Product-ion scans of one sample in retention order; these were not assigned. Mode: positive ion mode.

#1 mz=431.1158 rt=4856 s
Product m/z    intensity
-----------------------------
98.9850        100.0
208.9548       22.3
210.9517       12.3
413.0799       10.3
316.9279       7.2
361.0294       4.1
320.9214       2.2

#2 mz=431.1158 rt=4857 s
Product m/z    intensity
-----------------------------
320.9134       100.0
318.9456       43.1
413.1544       28.7
237.0355       17.6
375.2824       12.3
342.9655       12.2
414.1359       6.5
208.9841       5.4
371.2881       3.0
210.9897       3.0
322.0361       2.9
283.1642       2.0

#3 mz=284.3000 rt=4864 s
Product m/z    intensity
-----------------------------
267.2642       100.0
249.2724       46.5
266.2496       41.1
248.2911       21.3
158.1490       7.5
247.3039       6.7
185.2131       4.0
242.2369       3.4
142.1819       3.3
151.1843       2.8
170.1211       2.7
214.2728       2.5
144.1712       2.5
177.2025       2.4
124.9763       2.1

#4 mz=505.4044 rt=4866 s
Product m/z    intensity
-----------------------------
488.2902       100.0
487.3366       17.6
445.3212       12.2
463.4149       10.4
489.4604       6.8
484.0098       6.7
225.1202       6.5
282.6912       6.0
209.1254       5.9
446.2799       5.5
440.7321       5.3
211.1026       5.1
455.4839       4.9
418.1275       4.8
194.9903       4.5
224.0038       4.4
478.2941       4.4
375.7994       3.7
477.4972       3.5
412.1930       3.5
135.0966       3.3
470.4275       3.3

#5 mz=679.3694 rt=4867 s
Product m/z    intensity
-----------------------------
661.9433       100.0
661.3292       69.2
662.5744       68.1
595.5247       34.6
619.7536       33.7
591.4777       31.2
649.4481       22.3
270.2989       19.2
294.2442       17.7
605.5187       16.9
424.4347       16.2
581.4034       15.8
622.4608       15.4
621.4144       14.1
506.5920       13.6
574.6104       13.2
633.6446       13.1
537.6288       12.4
535.4579       12.3
249.7166       11.6
560.5914       11.4
511.6929       10.9

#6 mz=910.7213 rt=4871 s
Product m/z    intensity
-----------------------------
893.0338       100.0
723.8729       54.6
783.4814       38.4
883.1049       35.7
281.8971       31.0
309.2021       26.3
875.8019       23.2
755.6355       22.1
415.3317       21.6
400.6830       20.4
678.8342       20.2
524.5621       20.0
323.1247       18.9
637.9097       17.7
835.1149       17.6
654.5351       13.6
826.0959       12.6
267.1572       12.2
640.5033       11.0

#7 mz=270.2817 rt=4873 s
Product m/z    intensity
-----------------------------
158.1289       100.0
252.1232       21.1
253.2646       11.1
210.1878       10.5
159.1884       4.9
208.9987       4.6
144.0612       4.3
95.0683        3.0
215.1485       2.7
186.2314       2.6
182.1408       2.4
153.0963       2.4
136.1331       2.3
228.2151       2.2

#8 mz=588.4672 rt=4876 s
Product m/z    intensity
-----------------------------
570.5295       100.0
571.4369       68.5
142.1191       61.8
530.3568       29.9
531.5958       29.6
572.3757       29.1
241.1789       25.1
543.5272       22.8
553.4011       20.0
552.6816       19.4
528.3719       18.6
562.1456       18.5
394.3482       17.7
472.3773       15.4
512.5433       15.3
494.4388       14.8
382.3536       14.2
163.0638       13.8
337.3387       13.5
263.1385       13.4
336.2388       13.0
251.0363       11.9

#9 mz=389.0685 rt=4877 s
Product m/z    intensity
-----------------------------
371.2518       100.0
372.3009       37.8
370.3321       37.6
329.0051       19.8
354.2072       15.3
361.2892       13.5
353.3318       13.0
192.2255       10.5
136.9886       9.9
189.2056       7.8
217.1764       6.7
343.1457       6.7
191.1214       6.3
202.1253       6.2
293.0607       5.5
279.0376       5.2
239.2085       4.7
166.8861       4.5
319.1420       4.1
219.2612       3.8
301.2128       3.7
275.1593       3.6

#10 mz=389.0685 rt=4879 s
Product m/z    intensity
-----------------------------
371.1794       100.0
372.2411       34.8
370.2752       13.6
329.2823       12.6
333.2189       8.4
305.2466       8.3
362.3602       8.1
343.1962       7.4
334.1912       6.5
149.1466       6.5
183.0800       6.2
85.0639        4.6
199.1619       4.0
283.2041       3.9
348.1542       3.4
261.2214       3.3
357.2765       3.2
345.1609       2.9
134.9741       2.5
137.0684       2.5
268.3356       2.3
246.2729       2.3

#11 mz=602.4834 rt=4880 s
Product m/z    intensity
-----------------------------
584.5358       100.0
156.1673       31.5
585.5848       30.4
267.1891       26.1
551.3841       23.6
560.6735       20.3
593.9277       17.5
452.0552       17.3
343.3193       12.6
542.4269       12.1
414.2675       11.9
399.2802       11.9
346.2510       11.9
338.1872       11.2
485.5188       11.1
470.3966       11.0
225.2660       10.7
441.5206       10.7
397.0588       9.9
433.3770       9.9
472.3529       9.4
531.5241       9.4

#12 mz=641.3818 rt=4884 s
Product m/z    intensity
-----------------------------
624.4950       100.0
195.0216       86.9
623.6454       72.4
583.5021       45.1
622.9285       44.1
585.3870       23.5
581.3432       23.0
359.2559       22.4
606.4089       21.5
481.1522       20.2
556.5491       16.0
467.3718       15.1
393.3994       13.4
551.4998       13.2
591.9612       12.9
548.4556       12.8
511.3934       12.8
492.3850       12.5
549.2468       12.1
559.7286       11.5
625.3697       10.9
607.4414       10.3

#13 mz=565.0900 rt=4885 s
Product m/z    intensity
-----------------------------
509.2331       100.0
281.2505       49.5
309.3216       44.0
547.5511       28.3
371.1251       21.0
299.2804       15.6
335.2245       14.6
327.3756       11.8
271.2300       11.6
282.2985       11.0
453.2295       7.5
548.5508       6.3
279.1713       5.8
241.1625       5.7
215.2059       5.2
283.2814       5.2
452.5081       4.9
510.0932       3.6
243.1930       3.4
505.3112       3.2
231.0647       3.1
233.2631       2.6

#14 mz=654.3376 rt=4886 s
Product m/z    intensity
-----------------------------
637.3885       100.0
636.7411       14.4
638.3544       3.7
635.8824       2.8
528.5358       2.6
622.6138       2.6
599.4628       2.5
598.2449       2.2
480.3691       2.0

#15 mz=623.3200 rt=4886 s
Product m/z    intensity
-----------------------------
623.3211       100.0
117.0108       64.7
434.1604       61.3
433.1563       37.1
435.1626       36.9
147.1181       22.7
148.1213       15.8
272.2106       14.6
223.0538       13.6
314.9260       13.3
378.0949       11.3
244.9995       11.3
273.2138       10.5
147.0218       9.9
215.0844       8.8
511.1933       8.6
271.2078       8.1
377.0945       7.7
279.1153       7.2
159.0817       7.2
216.1474       7.1
361.0958       6.9

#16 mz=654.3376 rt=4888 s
Product m/z    intensity
-----------------------------
637.4172       100.0
636.7776       15.7
598.2231       5.0
594.7359       4.0
619.5491       3.4
635.7697       2.5
542.2466       2.5

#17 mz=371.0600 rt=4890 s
Product m/z    intensity
-----------------------------
195.0376       100.0
329.0096       14.5
116.9689       13.3
310.9990       10.5
268.9518       8.7
371.0569       8.0
353.0465       4.8
159.0162       2.9
118.9846       2.2
252.9569       2.0

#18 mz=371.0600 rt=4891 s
Product m/z    intensity
-----------------------------
329.0173       100.0
195.0209       21.7
353.0652       19.5
259.2125       17.8
355.1073       16.2
310.9528       8.3
295.0481       7.8
129.0656       5.0
146.9908       4.1
241.2494       2.9
268.9199       2.8
237.2066       2.4

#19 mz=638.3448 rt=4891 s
Product m/z    intensity
-----------------------------
582.2502       100.0
526.1873       25.2
581.2472       12.7
393.0887       7.5
394.0928       7.3
525.1850       6.3
337.0252       3.4
470.1219       2.1

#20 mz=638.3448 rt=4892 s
Product m/z    intensity
-----------------------------
582.2902       100.0
581.2978       16.4
621.3666       13.2
583.2439       5.4
620.5908       3.4
526.2802       3.3

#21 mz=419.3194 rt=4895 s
Product m/z    intensity
-----------------------------
275.1216       100.0
127.1024       53.0
401.1282       28.5
293.2207       21.1
289.1798       20.8
261.2177       15.2
149.0412       14.4
345.2111       14.2
279.2593       14.0
402.0711       11.4
359.2968       11.2
167.0922       10.4
277.2035       7.9
71.0268        7.8
337.3752       5.4
274.2065       4.9
373.1962       4.5
300.1709       4.4
305.1792       4.4
329.0908       3.5
233.2351       3.4
290.2051       3.3

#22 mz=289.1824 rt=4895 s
Product m/z    intensity
-----------------------------
174.9158       100.0
172.9730       81.9
116.9102       24.0
121.0292       14.1
106.0870       14.1
144.9413       11.8
98.9849        11.5
162.9753       11.0
173.9716       9.5
160.9781       9.4
125.0009       8.8
190.9841       7.0
224.9650       6.2
102.0695       5.8
229.0350       5.6
215.1235       5.0
209.8618       5.0
175.8911       4.9
249.8594       4.8

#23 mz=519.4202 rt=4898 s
Product m/z    intensity
-----------------------------
501.4552       100.0
502.4230       77.2
503.2794       35.4
311.1593       34.3
459.3636       31.0
293.2769       27.1
443.3137       20.8
403.3037       20.6
235.1829       20.5
362.3138       19.8
383.0381       18.9
360.9984       18.9
417.1637       18.5
449.3587       17.7
309.0469       17.4
269.1244       16.7
475.3759       15.2
209.1903       14.9
473.3684       14.9
511.1254       13.7
445.4088       13.3
267.1734       13.1

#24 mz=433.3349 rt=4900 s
Product m/z    intensity
-----------------------------
149.0244       100.0
98.9850        66.7
244.9983       17.1
377.0945       11.5
210.9512       9.1
208.9543       7.8
147.1183       5.7
321.0314       5.6
239.0891       4.5
285.7485       4.4
209.8421       4.3
275.2790       4.2
362.3601       4.0
333.0034       3.9
259.1329       3.6
92.1241        3.4

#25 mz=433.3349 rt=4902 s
Product m/z    intensity
-----------------------------
275.0840       100.0
289.1008       94.9
141.0837       69.7
85.0723        59.1
127.1450       49.1
320.9205       48.2
148.9953       36.3
293.1475       33.9
307.2545       25.9
377.1501       25.6
322.9127       23.6
415.2743       20.9
416.2100       11.4
279.1283       10.0
320.0822       5.6
323.7331       5.0
210.9872       4.8
321.9738       4.6
345.0693       4.2
289.7936       4.0
319.0524       3.9
167.0172       3.6

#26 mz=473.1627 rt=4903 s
Product m/z    intensity
-----------------------------
195.0374       100.0
237.0846       29.6
116.9689       23.8
418.0257       5.7
286.1091       5.7
148.0275       5.4
175.0120       5.3
188.9495       5.0
133.0966       5.0

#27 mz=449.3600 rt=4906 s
Product m/z    intensity
-----------------------------
291.1143       100.0
290.1473       93.3
141.0396       58.1
142.1548       55.8
309.2276       34.9
431.2427       32.6
308.2798       29.1
289.0822       20.0
393.2280       15.9
143.1711       11.2
86.0782        9.3
148.9725       8.5
307.2506       8.2
432.2702       7.6
391.3898       5.3
161.0090       4.0
295.2942       3.7
209.1998       3.5
239.1697       3.3
256.9120       3.2
407.3203       3.1
150.0193       2.9

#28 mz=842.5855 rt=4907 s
Product m/z    intensity
-----------------------------
825.7363       100.0
670.8168       41.3
819.2310       41.0
725.6271       38.9
823.8040       37.1
668.5638       35.8
808.0231       32.2
572.5275       31.9
586.5724       30.4
810.6118       29.7
785.0414       26.9
824.6312       26.6
587.4470       25.3
512.7002       24.3
779.9547       24.1
754.2760       23.3
559.6969       22.5
683.9677       22.5
689.6104       22.4
792.0646       22.1
749.1954       19.4
614.7188       19.2

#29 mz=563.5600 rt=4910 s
Product m/z    intensity
-----------------------------
293.1868       100.0
282.3009       88.9
545.5002       55.7
507.4564       53.0
237.1697       51.8
327.3363       31.2
546.4441       29.2
547.0853       22.7
313.2817       17.8
504.3966       16.7
299.2077       16.7
255.2950       15.7
459.5598       15.6
489.4062       14.3
528.6227       11.2
529.4767       11.0
402.0836       10.1
151.1318       9.9
251.2563       9.7
219.1656       9.6
283.2553       9.6
403.3749       9.4

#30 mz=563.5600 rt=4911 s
Product m/z    intensity
-----------------------------
282.3380       100.0
545.6049       53.8
293.1472       51.7
546.8372       37.3
237.1339       34.7
507.4314       25.8
503.5527       23.9
505.6162       19.3
423.2867       16.2
299.2547       11.7
280.0484       11.5
307.3817       11.3
324.2825       10.8
475.0938       10.2
529.5208       10.2
509.7845       10.1
363.3010       10.1
518.7209       10.0
283.0845       9.2
485.5417       9.2
475.7959       9.2
504.5301       8.5

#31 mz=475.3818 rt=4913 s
Product m/z    intensity
-----------------------------
458.3052       100.0
457.4189       77.3
419.3144       52.6
335.3026       51.5
317.2693       34.5
307.2244       33.0
321.1249       32.7
289.2106       32.5
303.2620       32.1
141.1184       26.3
169.1679       23.2
149.0280       14.9
440.0056       14.1
237.1306       13.3
459.3160       11.9
433.1739       11.8
351.4306       11.0
446.2063       11.0
155.2006       9.9
393.3636       9.3
415.4910       8.2
365.3648       8.0

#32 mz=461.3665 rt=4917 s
Product m/z    intensity
-----------------------------
289.0785       100.0
303.1974       98.7
155.1928       78.8
141.0950       77.6
99.0994        64.9
321.2584       50.9
307.1826       46.4
443.5239       17.2
149.0281       16.8
452.8694       10.9
113.0671       8.2
425.2155       5.5
167.0298       5.1
426.1158       4.6
301.2487       4.2
357.1052       4.0
255.1273       2.6
444.4439       2.5
416.0625       2.4
303.8261       2.0

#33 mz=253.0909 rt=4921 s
Product m/z    intensity
-----------------------------
193.0061       100.0
210.9379       77.0
235.2630       66.8
195.0221       13.9
196.2042       11.0
217.1956       10.3
236.1254       9.9
151.1329       9.2
192.1332       8.3
197.1650       7.9
120.9473       6.8
179.1228       6.5
169.0807       6.2
183.2186       4.9
137.0212       3.5
155.1590       3.2
207.1785       2.8
157.0925       2.8
135.0454       2.6
99.0265        2.5
191.1436       2.5
176.9567       2.4

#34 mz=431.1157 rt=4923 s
Product m/z    intensity
-----------------------------
98.9849        100.0
413.0797       21.5
208.9550       19.1
316.9283       15.8
210.9515       11.3
361.0302       4.0
375.1742       3.5
195.0343       3.2
120.0229       2.5
105.1286       2.3
377.1959       2.1
111.9740       2.0

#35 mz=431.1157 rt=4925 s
Product m/z    intensity
-----------------------------
320.9708       100.0
413.0525       75.6
237.1127       58.3
375.2589       44.3
319.0003       27.7
414.0718       27.7
343.0464       10.8
208.9382       9.7
374.0591       6.4
311.2587       5.2
342.1767       4.9
346.3031       4.8
297.2740       4.4
371.2372       4.4
123.1110       4.2
211.0087       4.1
323.3970       3.7
125.0712       3.3
402.0791       3.3
283.0813       3.0
205.1759       2.8
372.8339       2.7

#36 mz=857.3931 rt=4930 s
Product m/z    intensity
-----------------------------
838.6470       100.0
821.8999       76.1
194.9536       71.4
839.6378       68.4
840.4514       66.7
828.7947       52.7
572.4686       43.9
813.8903       36.5
400.4782       35.0
603.6373       33.6
757.7238       33.0
601.7573       32.7
602.4745       32.0
792.3644       29.3
575.7344       28.8
799.6094       28.6
823.0426       28.3
656.9449       27.5
211.2332       21.8
841.8226       21.6
684.8082       21.0
394.4348       20.8

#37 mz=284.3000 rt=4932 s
Product m/z    intensity
-----------------------------
267.2395       100.0
249.1954       54.4
266.2614       36.7
248.2775       18.4
158.1592       12.0
256.2361       8.9
224.0842       6.4
156.8954       5.5
228.2321       4.0
268.1190       3.8
214.1051       3.6
199.1884       3.4
170.2058       3.1
227.2553       3.0
102.1083       2.8
150.1681       2.8
111.1360       2.7
164.1878       2.7
185.0468       2.6
165.1726       2.5
196.1446       2.5
154.1275       2.4

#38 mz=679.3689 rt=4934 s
Product m/z    intensity
-----------------------------
662.6008       100.0
623.6386       72.0
661.7086       59.0
591.6033       30.6
450.3199       28.3
649.4814       26.4
533.5975       24.7
660.9648       23.5
472.2163       23.0
501.7856       20.6
609.6329       19.9
567.1682       19.3
447.1994       17.4
603.6228       17.3
590.2907       16.8
585.4581       16.8
347.2685       16.0
561.5460       15.6
209.9611       15.0
620.5479       14.3
621.3382       14.2
604.4192       13.6

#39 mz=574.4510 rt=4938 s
Product m/z    intensity
-----------------------------
128.0606       100.0
556.3690       97.7
557.2084       92.8
514.4492       80.1
434.1772       42.9
292.9048       36.1
260.1569       34.5
446.9582       34.4
253.0720       26.3
497.3751       25.0
262.0458       22.1
516.2756       22.0
259.2806       21.4
498.2725       20.8
435.2656       20.4
336.1099       19.2
156.0851       19.0
257.2441       17.4
227.0179       17.0
490.4593       16.2
280.2986       16.1
343.1463       15.8

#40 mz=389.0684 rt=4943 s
Product m/z    intensity
-----------------------------
371.2554       100.0
372.2288       64.4
361.1617       14.6
329.1098       12.3
279.2184       11.3
325.2903       9.9
300.2787       7.6
357.7993       7.6
304.2724       7.6
345.1344       7.5
332.1960       7.1
151.1368       6.8
285.1405       6.5
372.9368       5.7
195.1756       5.6
277.0563       5.6
316.3473       5.3
235.1365       5.1
352.3676       4.9
299.2788       4.8
284.2145       4.7
163.1014       4.6

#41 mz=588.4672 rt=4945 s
Product m/z    intensity
-----------------------------
570.6344       100.0
571.4608       78.5
142.0157       73.2
553.4516       46.6
501.4613       36.1
425.3858       34.4
580.0518       28.1
313.1783       25.2
540.2804       22.3
515.4325       21.7
280.1235       21.7
483.3321       20.4
346.1115       20.2
450.3717       20.0
529.1447       19.5
417.7034       19.0
530.2818       16.2
491.1489       15.7
521.1918       15.3
431.1824       15.1
522.3875       14.9
334.2402       14.6

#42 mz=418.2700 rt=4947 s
Product m/z    intensity
-----------------------------
401.2214       100.0
362.1025       79.0
400.2098       72.8
251.0652       43.2
358.0868       29.4
165.0935       25.4
336.2292       22.7
122.9632       19.3
272.2168       17.1
372.2248       16.1
318.1376       15.2
388.0094       14.4
361.0704       14.0
205.0638       13.7
191.1005       12.9
386.6974       11.4
292.0531       11.2
237.1790       11.0
343.1133       8.9
221.1839       8.7
317.2253       8.3
323.1866       7.9

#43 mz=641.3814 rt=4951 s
Product m/z    intensity
-----------------------------
195.0329       100.0
623.2224       57.9
585.2588       47.8
624.4788       44.7
283.1574       23.3
566.2413       16.5
405.3406       14.6
427.2759       11.1
481.4921       10.1
536.5250       9.6
583.4138       9.3
385.1936       9.0
607.1571       8.9
595.4418       8.8
263.2579       8.8
340.1325       8.6
311.0505       8.1
625.3182       8.0
579.5123       7.7
601.4363       7.7
581.3290       7.6
554.6324       7.5

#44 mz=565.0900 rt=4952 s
Product m/z    intensity
-----------------------------
509.1624       100.0
309.3081       35.1
281.2115       31.7
371.0099       28.5
547.4250       15.8
335.2142       15.4
327.2590       10.8
548.2359       10.6
299.3061       10.3
271.2177       9.8
453.1549       6.5
241.1512       6.2
505.4864       6.2
310.2685       5.6
546.5555       4.7
215.0649       3.8
223.0347       3.8
282.3026       3.1
529.5461       2.9
501.4309       2.6
507.3534       2.3

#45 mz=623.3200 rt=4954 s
Product m/z    intensity
-----------------------------
623.3217       100.0
434.1607       67.5
117.0109       65.1
435.1624       41.7
433.1573       35.8
147.1177       25.1
272.2107       23.0
148.1214       15.0
244.9994       13.3
314.9273       11.2
246.0025       11.1
223.0542       11.0
454.1275       10.4
511.1949       10.2
378.0961       9.5
159.0215       9.4
271.2066       9.1
273.2133       9.1
165.0330       9.0
215.1443       8.9
455.1313       8.7
216.1487       8.5

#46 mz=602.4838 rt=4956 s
Product m/z    intensity
-----------------------------
585.5475       100.0
584.2564       94.4
156.1736       41.6
346.3162       31.7
545.2801       24.7
338.1291       22.6
293.3135       21.0
369.2255       20.8
567.6275       20.7
404.6666       20.1
141.9386       18.8
445.6572       18.8
292.1579       18.4
475.3949       17.4
447.4525       17.1
546.7277       16.5
555.3488       15.7
463.4870       14.7
487.4204       14.0
417.1469       13.9
539.4163       13.5
388.4409       13.0

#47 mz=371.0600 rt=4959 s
Product m/z    intensity
-----------------------------
328.9849       100.0
195.0241       22.1
352.9970       20.3
355.0726       17.4
259.1866       14.0
310.9686       9.7
294.9763       9.7
129.0119       4.7
147.0207       4.0
268.9182       3.8
241.0882       3.5
202.9977       2.7
286.9403       2.6
313.1487       2.3

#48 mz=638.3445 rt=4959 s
Product m/z    intensity
-----------------------------
582.2502       100.0
526.1870       29.7
581.2466       14.7
393.0893       10.8
525.1833       8.8
394.0923       7.7
337.0253       3.2
470.1238       2.6

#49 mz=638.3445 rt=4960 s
Product m/z    intensity
-----------------------------
582.3342       100.0
581.4075       17.6
621.3002       13.5
583.2897       4.8
526.3409       4.1

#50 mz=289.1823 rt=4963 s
Product m/z    intensity
-----------------------------
174.9158       100.0
172.9728       75.1
116.9099       21.6
144.9410       19.5
121.0298       14.5
106.0874       13.7
125.0014       11.0
98.9850        10.7
162.9749       10.6
173.9742       9.0
229.0375       7.7
175.9298       7.1
270.2833       6.6
283.7047       6.6
175.9203       6.6
271.2037       5.8
174.9725       5.7
101.9817       5.6
202.2302       5.4
134.8236       5.2
95.0441        5.1
226.7460       5.1

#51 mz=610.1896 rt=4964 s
Product m/z    intensity
-----------------------------
355.0724       100.0
285.0120       22.4
221.0860       21.6
299.0640       19.0
149.0462       16.1
239.0970       15.1
415.0402       12.1
281.0533       10.4
400.9875       10.0
418.9999       7.6
167.0564       6.4
344.9788       3.7
489.0476       3.0
391.1538       2.3
359.0274       2.1
605.1102       2.1

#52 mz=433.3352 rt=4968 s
Product m/z    intensity
-----------------------------
149.0244       100.0
98.9850        64.9
244.9996       18.9
210.9514       11.3
377.0971       11.1
147.1184       7.0
321.0331       6.7
107.9249       4.8
111.0021       4.5
97.8750        4.3
294.3100       3.8
373.1422       3.6

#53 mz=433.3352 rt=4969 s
Product m/z    intensity
-----------------------------
289.1753       100.0
275.2173       97.0
141.1056       87.9
127.1190       73.0
320.9005       43.6
149.0573       37.9
293.1946       36.0
307.2009       28.5
416.3277       26.8
322.9113       24.0
377.2040       22.0
415.4517       18.0
211.0862       11.1
279.2840       8.3
405.2586       7.9
209.0789       7.2
245.1489       5.8
141.9741       5.7
335.1598       3.9
319.0179       3.7
303.1956       3.6
290.0625       3.6

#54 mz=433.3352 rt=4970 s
Product m/z    intensity
-----------------------------
275.1356       100.0
141.0787       97.1
289.1341       88.9
127.0912       69.2
85.0772        55.6
320.9192       42.6
293.0838       40.9
322.9150       36.0
307.2481       31.1
377.0948       30.7
99.1324        25.5
149.0082       23.9
416.3277       19.0
415.3906       9.3
321.9341       6.8
397.4084       5.4
167.1082       5.0
223.1817       4.6
210.9669       4.4
279.2450       4.3
318.8611       4.1
335.0883       4.0

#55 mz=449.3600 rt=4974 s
Product m/z    intensity
-----------------------------
290.1792       100.0
142.1652       79.0
141.1088       78.6
291.2134       70.0
289.0778       61.0
431.3932       53.1
308.2020       45.2
85.0136        44.6
309.2070       40.1
100.1255       15.7
148.9696       10.0
307.1572       6.9
432.1778       6.8
275.1872       6.4
335.3094       6.2
143.1202       6.1
389.3266       4.0
355.9682       3.8
403.2080       3.7
273.1886       3.6
183.0658       3.6
394.0482       3.6

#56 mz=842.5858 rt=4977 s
Product m/z    intensity
-----------------------------
766.2908       100.0
738.6127       76.0
823.8276       64.7
329.2562       49.6
674.0869       44.9
623.2079       44.4
382.0831       43.4
614.7666       42.0
784.9421       40.4
773.4113       40.1
611.9489       33.3
309.2967       32.8
807.5151       32.7
765.6664       31.5
464.4414       30.7
493.4991       29.5
798.1982       27.6
217.9799       27.6
740.7887       26.9
571.7708       26.8
717.6752       26.6
780.6393       25.5

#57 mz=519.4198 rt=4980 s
Product m/z    intensity
-----------------------------
501.5110       100.0
502.5351       55.0
503.3626       18.9
483.4247       17.2
311.3116       14.8
477.4617       14.5
460.4054       14.3
500.3520       12.1
249.2238       11.2
461.3639       10.9
251.2232       10.0
440.4656       9.8
403.3829       9.8
261.2433       9.7
445.4538       9.2
277.2618       9.2
347.3489       8.6
435.5283       7.9
459.4562       7.8
267.1775       7.3
223.2728       7.1
405.4043       6.8

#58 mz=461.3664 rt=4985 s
Product m/z    intensity
-----------------------------
289.1152       100.0
303.1219       94.9
141.0904       86.7
155.0306       48.6
307.2072       39.3
321.1262       35.4
443.4328       15.3
288.3534       12.5
83.0598        10.4
149.0379       9.7
444.3590       6.5
287.2899       5.7
311.3602       3.0
425.2062       2.6
401.2211       2.4
377.0345       2.4
304.1586       2.3
345.3815       2.2
419.5071       2.1
418.4303       2.0
125.1643       2.0

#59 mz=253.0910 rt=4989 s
Product m/z    intensity
-----------------------------
192.9565       100.0
235.1376       63.5
211.0283       57.7
195.1093       24.1
221.1455       22.6
197.0144       17.0
236.0296       13.4
177.0183       12.7
217.1591       12.6
151.0174       10.9
169.0048       10.5
175.0610       9.5
196.2275       8.9
167.1235       8.1
207.0980       7.8
209.8163       5.5
191.1523       4.3
218.1609       3.5
225.0792       3.3
111.1217       3.0
127.0394       2.2

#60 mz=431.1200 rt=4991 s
Product m/z    intensity
-----------------------------
98.9850        100.0
208.9548       37.5
210.9516       15.8
413.0795       13.3
316.9281       6.9
320.9219       6.4
361.0277       5.9
318.9247       3.5
195.0370       2.2

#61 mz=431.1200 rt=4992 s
Product m/z    intensity
-----------------------------
320.8913       100.0
318.9171       54.6
413.1687       50.4
237.0389       42.4
375.1998       33.9
343.0737       20.1
208.9277       11.7
210.9213       6.9
320.2632       6.5
371.1620       5.8
414.1730       5.5
125.1431       4.7
311.3602       4.6
297.2688       4.3
385.3175       4.3
412.3479       3.6
342.1776       3.3
321.8199       3.1
141.1234       3.0
372.2314       3.0
357.1691       3.0
290.8244       2.9

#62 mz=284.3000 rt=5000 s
Product m/z    intensity
-----------------------------
267.2204       100.0
249.2574       44.6
266.2433       25.4
256.3087       16.1
248.3007       14.8
158.1434       14.6
142.0913       4.9
151.1173       3.5
140.1292       3.4
88.1210        2.9
150.0749       2.6
182.2065       2.6
172.2217       2.5
166.1324       2.5
193.1857       2.5
242.0902       2.4
178.1468       2.3
214.2559       2.3
144.1214       2.3
136.1298       2.2
170.2223       2.2
222.9327       2.1

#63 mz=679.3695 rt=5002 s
Product m/z    intensity
-----------------------------
662.5643       100.0
661.5806       90.4
484.5627       33.3
670.0978       27.4
618.3576       23.0
623.5117       20.4
622.6963       18.2
579.2598       18.2
423.3682       17.6
619.7000       17.4
621.8848       17.2
256.9980       12.4
539.3827       12.2
389.3271       12.1
378.9730       12.1
603.8026       11.0
575.3380       10.8
183.1967       9.6
643.3890       9.4
380.2776       8.8
239.0220       8.4
505.4392       8.3

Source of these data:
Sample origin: Mus musculus
Mass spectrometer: LTQ Orbitrap Velos
Preparation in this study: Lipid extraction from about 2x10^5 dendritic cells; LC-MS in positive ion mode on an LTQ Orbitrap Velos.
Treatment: West Nile virus wild type (WNV-NY)
Method: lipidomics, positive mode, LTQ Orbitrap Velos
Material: dendritic cells
Time: 24 h
Project: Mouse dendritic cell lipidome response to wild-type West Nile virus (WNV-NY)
